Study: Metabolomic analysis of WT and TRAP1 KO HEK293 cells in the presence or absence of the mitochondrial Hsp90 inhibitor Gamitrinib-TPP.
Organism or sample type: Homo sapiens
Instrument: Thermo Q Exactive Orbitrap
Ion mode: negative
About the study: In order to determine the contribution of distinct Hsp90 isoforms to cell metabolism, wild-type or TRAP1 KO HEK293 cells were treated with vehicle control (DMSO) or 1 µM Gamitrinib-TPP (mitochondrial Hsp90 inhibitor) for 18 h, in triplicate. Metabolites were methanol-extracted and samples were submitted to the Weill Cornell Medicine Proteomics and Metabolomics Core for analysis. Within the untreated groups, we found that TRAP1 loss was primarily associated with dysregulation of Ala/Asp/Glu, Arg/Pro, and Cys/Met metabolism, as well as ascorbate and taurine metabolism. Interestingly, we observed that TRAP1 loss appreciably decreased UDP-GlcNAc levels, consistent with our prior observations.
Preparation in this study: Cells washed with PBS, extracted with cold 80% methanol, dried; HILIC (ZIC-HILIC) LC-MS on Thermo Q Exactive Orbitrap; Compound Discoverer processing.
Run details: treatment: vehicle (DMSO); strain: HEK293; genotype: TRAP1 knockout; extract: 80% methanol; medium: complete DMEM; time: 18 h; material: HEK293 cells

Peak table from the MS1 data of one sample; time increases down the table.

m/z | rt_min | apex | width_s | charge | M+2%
465.048 | 8.75 | 3.7e4 | 15 | - | -
119.039 | 8.75 | 3.1e4 | 32 | - | -
374.045 | 8.77 | 1.6e5 | 24 | 1 | -
211.042 | 8.77 | 1.5e5 | 23 | - | -
212.018 | 8.77 | 6.3e4 | 22 | - | -
272.013 | 8.77 | 5.9e4 | 23 | - | -
128.005 | 8.77 | 4.0e4 | 23 | - | -
450.031 | 8.77 | 3.9e4 | 12 | - | -
131.010 | 8.77 | 3.0e4 | 11 | - | -
232.020 | 8.79 | 1.7e5 | 23 | - | -
224.023 | 8.79 | 1.6e5 | 20 | - | -
303.000 | 8.79 | 6.8e4 | 9 | - | -
142.975 | 8.79 | 5.7e4 | 82 | - | -
187.010 | 8.79 | 4.6e4 | 55 | - | -
303.997 | 8.79 | 4.4e4 | 12 | - | -
293.045 | 8.79 | 4.1e4 | 22 | - | -
314.024 | 8.81 | 1.1e5 | 24 | - | -
237.092 | 8.81 | 5.1e4 | 21 | - | -
337.985 | 8.81 | 2.7e4 | 8 | - | -
143.010 | 8.81 | 2.6e4 | 36 | - | -
174.041 | 8.81 | 2.6e4 | 23 | - | -
538.050 | 8.81 | 2.6e4 | 8 | - | -
253.050 | 8.83 | 4.0e4 | 9 | - | -
412.001 | 8.83 | 2.7e4 | 13 | - | -
396.026 | 8.85 | 4.2e4 | 17 | - | -
297.070 | 8.88 | 1.1e5 | 10 | - | -
336.899 | 8.88 | 3.0e4 | 14 | - | -
126.905 | 8.92 | 2.6e5 | 27 | - | -
302.948 | 8.92 | 2.5e4 | 18 | - | -
141.012 | 8.94 | 7.9e4 | 40 | - | -
286.911 | 8.94 | 3.8e4 | 13 | - | -
115.023 | 8.94 | 3.7e4 | 69 | - | -
185.057 | 8.94 | 3.3e4 | 22 | - | -
291.008 | 8.94 | 2.6e4 | 18 | - | -
485.003 | 8.94 | 2.4e4 | 14 | - | -
256.996 | 8.96 | 2.9e4 | 49 | - | -
187.072 | 8.99 | 2.5e5 | 19 | 1 | -
146.040 | 8.99 | 5.7e4 | 8 | - | -
156.912 | 8.99 | 2.6e4 | 22 | - | -
180.034 | 9.01 | 9.8e4 | 19 | - | -
236.992 | 9.01 | 3.9e4 | 62 | - | -
144.041 | 9.01 | 2.5e4 | 22 | - | -
141.011 | 9.03 | 8.5e4 | 20 | - | -
183.027 | 9.03 | 5.4e4 | 14 | - | -
343.062 | 9.03 | 4.2e4 | 20 | - | -
141.025 | 9.03 | 3.7e4 | 37 | - | -
225.062 | 9.03 | 3.3e4 | 27 | - | -
235.020 | 9.03 | 2.8e4 | 19 | - | -
332.034 | 9.03 | 2.7e4 | 13 | - | -
156.042 | 9.03 | 2.6e4 | 99 | - | -
299.006 | 9.05 | 2.0e5 | 70 | - | -
168.028 | 9.05 | 7.2e4 | 16 | - | -
392.055 | 9.05 | 3.7e4 | 16 | - | -
545.014 | 9.05 | 2.5e4 | 14 | - | -
261.059 | 9.07 | 1.3e5 | 17 | - | -
153.017 | 9.07 | 1.3e5 | 20 | - | -
310.052 | 9.07 | 7.6e4 | 18 | - | -
204.004 | 9.07 | 6.9e4 | 18 | - | -
250.031 | 9.07 | 4.6e4 | 19 | - | -
145.999 | 9.07 | 4.2e4 | 16 | - | -
146.036 | 9.07 | 4.0e4 | 15 | - | -
162.049 | 9.07 | 2.6e4 | 16 | - | -
239.077 | 9.09 | 9.8e4 | 24 | - | -
146.051 | 9.09 | 7.5e4 | 15 | - | -
302.122 | 9.09 | 5.8e4 | 15 | - | -
146.054 | 9.09 | 5.1e4 | 18 | - | -
508.080 | 9.09 | 4.4e4 | 21 | - | -
366.109 | 9.09 | 3.7e4 | 12 | - | -
192.959 | 9.09 | 3.1e4 | 72 | - | -
71.014 | 9.11 | 1.9e5 | 23 | - | -
315.081 | 9.11 | 1.0e5 | 11 | - | -
203.067 | 9.11 | 7.0e4 | 15 | - | -
149.045 | 9.11 | 6.6e4 | 25 | - | -
282.034 | 9.11 | 5.6e4 | 19 | - | -
431.105 | 9.11 | 3.6e4 | 9 | - | -
137.991 | 9.11 | 3.3e4 | 65 | - | -
265.031 | 9.11 | 3.1e4 | 19 | - | -
133.052 | 9.11 | 2.5e4 | 45 | - | -
74.025 | 9.13 | 3.0e5 | 19 | - | -
320.011 | 9.13 | 1.9e5 | 16 | 1 | -
231.023 | 9.13 | 1.7e5 | 18 | - | -
426.076 | 9.13 | 9.8e4 | 21 | - | -
278.124 | 9.13 | 9.1e4 | 14 | - | -
104.035 | 9.13 | 6.6e4 | 18 | - | -
345.076 | 9.13 | 4.8e4 | 20 | - | -
341.172 | 9.13 | 4.7e4 | 12 | - | -
338.056 | 9.13 | 3.4e4 | 17 | - | -
184.061 | 9.13 | 3.3e4 | 56 | - | -
324.094 | 9.13 | 2.5e4 | 10 | - | -
70.030 | 9.13 | 2.5e4 | 12 | - | -
161.046 | 9.15 | 3.2e5 | 21 | - | -
143.035 | 9.15 | 2.9e5 | 25 | 1 | -
367.105 | 9.15 | 1.2e5 | 14 | - | -
349.102 | 9.15 | 8.4e4 | 12 | - | -
163.040 | 9.15 | 6.9e4 | 24 | - | -
147.043 | 9.15 | 5.6e4 | 16 | - | -
206.103 | 9.15 | 4.1e4 | 16 | - | -
84.045 | 9.15 | 3.8e4 | 19 | - | -
487.108 | 9.15 | 2.9e4 | 12 | - | -
321.080 | 9.15 | 2.8e4 | 17 | - | -
